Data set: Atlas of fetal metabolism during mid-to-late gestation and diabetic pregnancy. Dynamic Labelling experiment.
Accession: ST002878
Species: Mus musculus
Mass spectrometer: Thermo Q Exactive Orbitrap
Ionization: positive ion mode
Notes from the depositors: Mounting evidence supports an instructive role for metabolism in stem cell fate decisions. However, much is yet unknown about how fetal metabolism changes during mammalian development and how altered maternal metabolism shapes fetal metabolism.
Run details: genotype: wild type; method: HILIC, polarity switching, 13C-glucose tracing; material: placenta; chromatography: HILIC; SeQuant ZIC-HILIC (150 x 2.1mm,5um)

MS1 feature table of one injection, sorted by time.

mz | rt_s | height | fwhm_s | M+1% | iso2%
529.9236 | 899 | 6.6e3 | 36 | - | -
388.8514 | 899 | 4.9e3 | 47 | - | -
197.1534 | 899 | 3.4e3 | 20 | - | -
423.9602 | 902 | 9.0e3 | 53 | - | -
112.0759 | 902 | 8.4e3 | 151 | - | -
393.4430 | 902 | 6.1e3 | 30 | - | -
588.7851 | 902 | 5.1e3 | 33 | - | -
284.9198 | 902 | 5.0e3 | 43 | - | -
306.9017 | 902 | 4.6e3 | 33 | - | -
652.7642 | 902 | 4.4e3 | 33 | - | -
544.7957 | 902 | 4.2e3 | 26 | - | -
376.8579 | 902 | 3.8e3 | 26 | - | -
291.1696 | 902 | 3.7e3 | 93 | - | -
163.0388 | 902 | 3.6e3 | 117 | - | -
314.3047 | 902 | 3.3e3 | 50 | - | -
130.1226 | 902 | 3.2e3 | 27 | - | -
290.8835 | 906 | 3.4e4 | 50 | - | -
250.8913 | 906 | 3.3e4 | 56 | - | -
462.8190 | 906 | 1.4e4 | 43 | - | -
502.8116 | 906 | 9.9e3 | 39 | - | -
240.9300 | 906 | 8.5e3 | 46 | - | -
504.8033 | 906 | 7.7e3 | 36 | - | -
482.8215 | 906 | 6.9e3 | 36 | - | -
573.9503 | 906 | 6.2e3 | 36 | - | -
262.9123 | 906 | 5.0e3 | 46 | - | -
600.7794 | 906 | 4.5e3 | 30 | - | -
460.8395 | 906 | 3.7e3 | 26 | - | -
153.0505 | 906 | 3.6e3 | 27 | - | -
151.0864 | 906 | 3.1e3 | 16 | - | -
396.8476 | 909 | 1.9e4 | 43 | - | -
398.8396 | 909 | 1.5e4 | 43 | - | -
438.8315 | 909 | 7.4e3 | 33 | - | -
551.9683 | 909 | 4.4e3 | 33 | - | -
356.8551 | 912 | 2.4e4 | 43 | - | -
332.8679 | 912 | 2.1e4 | 43 | - | -
292.8753 | 912 | 1.4e4 | 50 | - | -
674.7467 | 912 | 7.9e3 | 33 | - | -
446.4251 | 912 | 6.6e3 | 40 | - | -
125.0597 | 912 | 5.2e3 | 181 | - | -
294.8729 | 912 | 4.9e3 | 30 | - | -
263.0821 | 912 | 4.6e3 | 134 | - | -
206.9430 | 912 | 4.6e3 | 43 | - | -
316.9042 | 912 | 4.5e3 | 30 | - | -
569.9167 | 912 | 4.4e3 | 26 | - | -
630.7823 | 912 | 4.2e3 | 26 | - | -
202.9457 | 912 | 3.9e3 | 23 | - | -
332.1847 | 912 | 3.8e3 | 56 | - | -
418.8560 | 912 | 3.8e3 | 26 | - | -
105.0701 | 912 | 3.0e3 | 50 | - | -
568.7826 | 916 | 1.3e4 | 39 | - | -
608.7755 | 916 | 7.6e3 | 36 | - | -
610.7680 | 916 | 6.3e3 | 33 | - | -
404.4340 | 916 | 6.1e3 | 36 | - | -
484.8410 | 916 | 5.5e3 | 43 | - | -
113.0904 | 916 | 5.0e3 | 203 | - | -
195.1378 | 916 | 4.6e3 | 220 | - | -
484.8941 | 916 | 4.0e3 | 30 | - | -
286.9277 | 919 | 1.6e4 | 43 | - | -
112.1162 | 919 | 8.0e3 | 88 | - | -
352.8991 | 919 | 6.5e3 | 50 | - | -
418.8710 | 919 | 5.2e3 | 26 | - | -
716.7318 | 919 | 4.9e3 | 33 | - | -
552.3891 | 919 | 4.8e3 | 20 | - | -
488.4160 | 922 | 6.1e3 | 33 | - | -
332.1613 | 922 | 6.0e3 | 110 | - | -
690.7644 | 922 | 5.5e3 | 13 | - | -
584.8015 | 922 | 5.1e3 | 33 | - | -
498.8301 | 922 | 4.7e3 | 20 | - | -
590.8061 | 922 | 4.3e3 | 37 | - | -
200.1643 | 922 | 4.1e3 | 220 | - | -
171.1090 | 922 | 3.8e3 | 40 | - | -
72.0814 | 925 | 1.4e5 | 187 | - | -
95.0607 | 925 | 1.2e5 | 87 | - | -
625.7847 | 925 | 1.5e4 | 21 | - | -
112.1083 | 925 | 9.5e3 | 61 | - | -
215.1638 | 925 | 4.8e3 | 170 | - | -
116.1071 | 925 | 3.5e3 | 90 | - | -
466.8413 | 929 | 3.7e4 | 24 | - | -
742.7554 | 929 | 3.1e4 | 27 | - | -
435.8546 | 929 | 2.8e4 | 27 | - | -
128.9576 | 929 | 2.7e4 | 21 | - | -
583.8098 | 929 | 2.7e4 | 24 | - | -
603.8189 | 929 | 2.4e4 | 24 | - | -
413.8592 | 929 | 2.1e4 | 24 | - | -
550.8370 | 929 | 2.0e4 | 24 | - | -
928.7571 | 929 | 2.0e4 | 24 | - | -
822.7921 | 929 | 1.6e4 | 24 | - | -
762.7652 | 929 | 1.5e4 | 24 | - | -
729.7923 | 929 | 1.4e4 | 24 | - | -
678.7682 | 929 | 1.3e4 | 21 | - | -
665.8189 | 929 | 1.3e4 | 24 | - | -
393.8637 | 929 | 1.3e4 | 27 | - | -
773.7549 | 929 | 1.1e4 | 17 | - | -
877.7469 | 929 | 1.1e4 | 21 | - | -
623.8276 | 929 | 1.0e4 | 21 | - | -
731.7645 | 929 | 9.4e3 | 14 | - | -
539.8457 | 929 | 8.2e3 | 17 | - | -
497.8549 | 929 | 7.8e3 | 20 | - | -
615.3114 | 929 | 7.7e3 | 17 | 84 | -
833.7825 | 929 | 6.6e3 | 21 | - | -
